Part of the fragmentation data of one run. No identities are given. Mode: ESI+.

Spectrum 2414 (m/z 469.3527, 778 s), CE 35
186.933	66
202.184	132
236.955	60
244.165	231
255.273	153
257.267	168
273.144	108
276.948	159
289.138	116
307.143	370
321.991	69
340.224	76
371.251	96
422.979	66
427.232	78
433.209	104
451.070	999
452.100	119

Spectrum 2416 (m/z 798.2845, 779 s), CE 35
339.083	248
578.611	367
609.068	395
630.686	287
717.897	373
743.538	999
771.541	949
776.339	488
780.055	460
781.406	208

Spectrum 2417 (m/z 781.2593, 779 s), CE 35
312.039	302
379.157	188
389.360	410
411.948	221
552.117	438
561.018	627
618.829	999
631.065	87
659.365	303
662.110	510
667.285	375
681.457	194
697.669	128
707.813	186
727.949	583
766.779	231

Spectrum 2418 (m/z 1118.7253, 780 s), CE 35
986.076	999

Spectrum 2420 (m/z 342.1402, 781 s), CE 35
180.182	999
274.001	111

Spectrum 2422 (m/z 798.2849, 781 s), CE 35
526.317	255
586.557	385
609.381	744
618.292	231
622.213	258
762.910	943
765.654	848
773.138	999

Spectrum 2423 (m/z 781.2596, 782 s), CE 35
282.006	102
439.845	85
513.031	47
583.359	210
590.657	216
637.394	210
658.488	173
682.258	174
683.312	405
697.518	118
698.186	438
707.972	127
762.349	147
763.044	999

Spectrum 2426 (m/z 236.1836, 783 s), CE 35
86.092	999

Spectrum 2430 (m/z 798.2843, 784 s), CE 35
474.102	108
610.842	999
620.465	237
622.208	145
653.453	588
683.600	404
724.618	209
744.275	589
753.995	845
765.741	127
779.045	486
780.323	173

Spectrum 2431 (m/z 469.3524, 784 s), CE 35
192.235	77
281.836	129
289.065	146
307.108	615
308.364	76
327.969	86
331.138	67
336.132	172
344.163	84
348.192	147
388.284	129
393.833	118
427.862	999
433.067	151
447.715	374
448.705	84
450.981	387
460.217	141

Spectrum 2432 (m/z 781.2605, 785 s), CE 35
265.156	238
450.283	186
680.408	358
698.556	961
710.242	189
763.004	999

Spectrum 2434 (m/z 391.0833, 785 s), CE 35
149.146	999
167.004	191
278.976	304
293.843	104
373.013	117
373.994	31

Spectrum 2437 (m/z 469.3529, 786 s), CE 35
260.998	74
289.318	145
307.225	461
308.155	44
345.750	58
347.003	47
347.985	54
351.279	60
360.195	48
379.764	95
405.446	43
423.208	112
427.754	999
440.706	73
451.308	49
452.253	73
459.782	57
460.775	149

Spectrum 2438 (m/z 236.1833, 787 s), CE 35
105.993	59
134.928	58
149.166	77
169.920	38
172.073	279
177.050	39
180.170	124
192.206	178
218.187	999

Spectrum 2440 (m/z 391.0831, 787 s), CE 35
149.034	999
167.105	199
278.947	198
293.830	600
372.897	118
373.851	88

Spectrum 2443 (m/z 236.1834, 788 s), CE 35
106.145	32
150.843	174
159.144	56
166.158	999
171.967	394
173.126	75
179.230	271
180.233	469
194.994	34
208.117	328
208.772	79
218.083	826
219.107	179

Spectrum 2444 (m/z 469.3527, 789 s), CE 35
271.841	30
284.231	55
307.052	184
348.131	344
376.820	120
394.099	82
404.101	42
405.498	36
406.687	102
423.033	35
423.929	81
427.902	999
442.015	68
451.262	506
459.684	40

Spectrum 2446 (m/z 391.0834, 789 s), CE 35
132.166	46
149.055	999
167.129	260
278.901	202
293.259	73
294.011	274
330.758	30
373.131	147

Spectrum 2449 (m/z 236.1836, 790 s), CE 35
87.115	999

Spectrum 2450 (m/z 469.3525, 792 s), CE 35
221.095	70
240.109	65
307.249	186
317.196	55
323.203	46
346.154	81
361.385	40
371.333	45
410.346	73
412.332	86
416.131	95
423.273	86
427.810	999
433.229	96
437.355	74
445.212	124
451.235	258
460.282	117

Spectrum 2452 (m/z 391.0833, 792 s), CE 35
149.140	999
167.054	224
259.908	37
260.727	70
278.804	271
293.834	147
363.364	31
373.230	106

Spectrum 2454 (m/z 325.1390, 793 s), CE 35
146.142	920
268.189	999
269.194	544
306.339	35
307.130	161
307.916	827

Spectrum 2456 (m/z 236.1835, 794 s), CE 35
122.098	47
166.135	999
195.206	141
201.036	62
218.188	463
219.076	152
221.151	37

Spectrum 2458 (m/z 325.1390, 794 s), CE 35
146.075	874
268.144	999
269.166	366
306.973	85
307.825	746

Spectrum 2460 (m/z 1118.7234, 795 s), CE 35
647.296	394
682.338	910
742.974	999

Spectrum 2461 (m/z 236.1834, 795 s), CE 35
122.143	102
133.150	50
138.079	61
166.205	999
194.928	330
208.173	60
218.236	253
219.058	153
227.896	499

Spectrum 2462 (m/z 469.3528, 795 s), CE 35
232.241	381
293.003	179
297.354	207
307.115	541
307.970	651
315.794	228
323.069	198
337.237	610
354.157	492
369.100	263
373.014	194
412.460	333
413.471	315
425.255	423
428.191	599
451.090	999
452.111	500
465.028	241

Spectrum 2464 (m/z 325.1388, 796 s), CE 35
146.135	999
268.200	604
269.203	204
306.303	41
307.815	912

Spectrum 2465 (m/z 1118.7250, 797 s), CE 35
500.339	999

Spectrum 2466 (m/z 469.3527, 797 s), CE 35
231.076	472
297.355	224
307.374	366
336.021	397
337.197	413
351.215	476
355.890	300
366.210	602
393.296	302
394.438	414
395.056	368
403.347	530
413.294	235
423.248	438
425.476	338
427.676	546
441.836	466
450.675	999

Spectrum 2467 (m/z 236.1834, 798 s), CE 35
124.033	57
151.113	145
166.200	521
179.180	206
180.164	327
189.928	56
194.146	137
205.171	57
218.222	999
219.900	92

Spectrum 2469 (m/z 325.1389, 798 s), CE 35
146.087	999
268.151	602
269.169	212
307.188	252
307.909	786

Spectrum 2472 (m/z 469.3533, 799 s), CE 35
241.213	218
251.177	260
308.133	693
326.003	262
334.104	280
340.233	731
368.355	228
370.809	433
371.410	543
394.083	265
403.390	285
412.327	999
422.939	328
425.459	290
428.171	770
451.308	826
452.402	469
456.537	429

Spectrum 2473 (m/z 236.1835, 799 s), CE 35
88.005	92
106.106	112
136.019	35
166.116	999
179.144	33
192.138	46
194.193	82
218.064	249

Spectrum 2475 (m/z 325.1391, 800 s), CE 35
146.192	999
268.199	389
269.287	198
307.284	197
308.010	697

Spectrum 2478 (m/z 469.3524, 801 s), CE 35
207.242	124
267.108	385
284.008	160
291.271	135
307.018	814
308.079	125
335.935	125
337.079	402
360.154	135
369.091	471
388.843	161
402.444	176
423.329	516
426.471	201
451.083	999
452.224	440
454.886	155
460.398	289

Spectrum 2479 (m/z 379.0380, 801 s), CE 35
309.985	300
310.974	999

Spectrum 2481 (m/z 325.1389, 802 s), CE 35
146.119	999
268.212	588
269.294	220
307.252	281
307.951	725

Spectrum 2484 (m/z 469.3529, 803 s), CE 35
177.038	351
273.118	213
289.259	394
306.203	968
307.262	999
308.210	587
321.746	303
325.032	340
340.102	634
365.045	249
366.750	290
402.185	363
423.002	318
428.214	621
432.342	210
450.982	746
458.298	434
460.798	786

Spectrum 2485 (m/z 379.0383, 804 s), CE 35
310.007	284
310.998	999

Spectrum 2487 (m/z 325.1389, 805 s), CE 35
146.124	999
268.194	361
269.233	130
306.251	62
307.034	69
307.791	855

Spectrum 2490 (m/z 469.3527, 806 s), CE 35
249.190	218
258.260	728
264.998	149
306.755	431
353.006	161
365.218	221
377.055	191
378.067	155
387.447	191
412.433	265
423.026	142
433.219	999
439.482	202
440.742	382
442.133	245
451.089	663
452.278	432
453.026	243

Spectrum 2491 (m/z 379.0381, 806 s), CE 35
309.994	314
310.955	999

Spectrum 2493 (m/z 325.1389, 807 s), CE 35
146.098	999
268.156	235
269.235	136
307.197	104
307.851	762

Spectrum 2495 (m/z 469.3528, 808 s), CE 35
179.117	205
209.252	178
289.332	144
307.148	563
340.091	224
349.098	363
361.119	224
362.952	259
394.133	523
405.277	149
409.825	154
432.841	523
436.934	430
437.960	138
440.743	185
451.140	999
460.407	936
461.508	354

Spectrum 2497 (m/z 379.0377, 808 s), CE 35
309.965	322
310.961	999

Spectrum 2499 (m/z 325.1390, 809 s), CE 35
146.116	999
268.137	257
269.232	93
306.782	118
307.891	805

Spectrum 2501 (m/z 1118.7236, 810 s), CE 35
968.791	999

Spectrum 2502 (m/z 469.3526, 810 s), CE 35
163.926	171
231.143	101
272.128	78
307.130	293
308.225	689
318.366	80
336.135	466
347.894	90
354.255	132
382.096	96
388.347	392
409.128	438
427.807	203
432.770	113
435.930	525
439.374	164
451.074	999
452.373	80

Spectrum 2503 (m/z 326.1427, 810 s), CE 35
146.035	165
147.165	295
213.129	31
268.154	206
269.227	999
270.268	185
282.155	384
308.329	163
309.006	343
317.106	39

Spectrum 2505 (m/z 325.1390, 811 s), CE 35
146.116	999
268.166	160
269.163	74
306.357	46
307.756	922

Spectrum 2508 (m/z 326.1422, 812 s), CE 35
146.083	197
147.071	320
213.137	37
233.080	53
242.224	35
268.328	422
269.216	999
270.285	256
282.081	371
294.189	31
298.099	35
307.815	70
308.882	395
316.816	47

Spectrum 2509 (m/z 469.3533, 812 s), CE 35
204.038	143
219.012	133
221.245	213
262.136	114
297.187	143
307.274	124
308.146	999
317.007	188
336.042	111
340.100	529
354.089	139
388.146	239
416.332	248
421.782	107
425.189	233
433.402	119
450.962	712
451.849	182

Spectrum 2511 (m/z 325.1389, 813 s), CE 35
146.073	999
268.259	122
269.182	50
307.177	223
307.927	731

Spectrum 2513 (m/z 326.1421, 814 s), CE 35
146.141	418
147.095	550
153.105	32
194.106	42
213.240	45
214.927	102
223.259	35
233.011	81
260.184	31
268.150	193
269.135	999
270.184	376
282.112	835
284.803	61
307.223	97
308.161	361
309.004	897
314.039	97

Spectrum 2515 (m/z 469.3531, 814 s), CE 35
163.158	115
288.056	106
291.058	140
307.172	999
308.169	875
340.061	292
345.916	198
381.041	142
382.137	286
394.032	128
406.055	141
412.904	163
423.112	130
427.751	220
440.868	185
445.708	223
450.944	479
451.965	106

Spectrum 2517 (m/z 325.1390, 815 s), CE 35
146.106	999
268.183	175
269.207	80
306.854	114
307.913	842

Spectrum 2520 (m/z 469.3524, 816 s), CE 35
161.995	159
233.161	127
282.246	193
291.862	186
307.160	783
308.083	324
312.179	133
322.137	205
324.381	155
334.348	133
340.239	389
380.059	143
386.805	323
409.338	126
425.428	196
451.060	790
452.125	999
459.992	173

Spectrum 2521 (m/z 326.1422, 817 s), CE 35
146.061	313
147.164	430
164.180	40
194.208	211
214.883	41
268.216	163
269.155	999
270.212	203
282.053	442
283.877	33
285.037	38
308.051	195
308.857	674

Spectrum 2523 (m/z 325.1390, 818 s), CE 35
146.178	999
268.144	316
269.129	129
306.821	91
307.832	880

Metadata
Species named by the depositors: Brassica oleracea var. capitata
MS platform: LTQ-FT (Thermo Fisher Scientific)
This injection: tissue: leaf; organism: Brassica oleracea var. capitata; cultivar: Satsuki Jouou
Dataset: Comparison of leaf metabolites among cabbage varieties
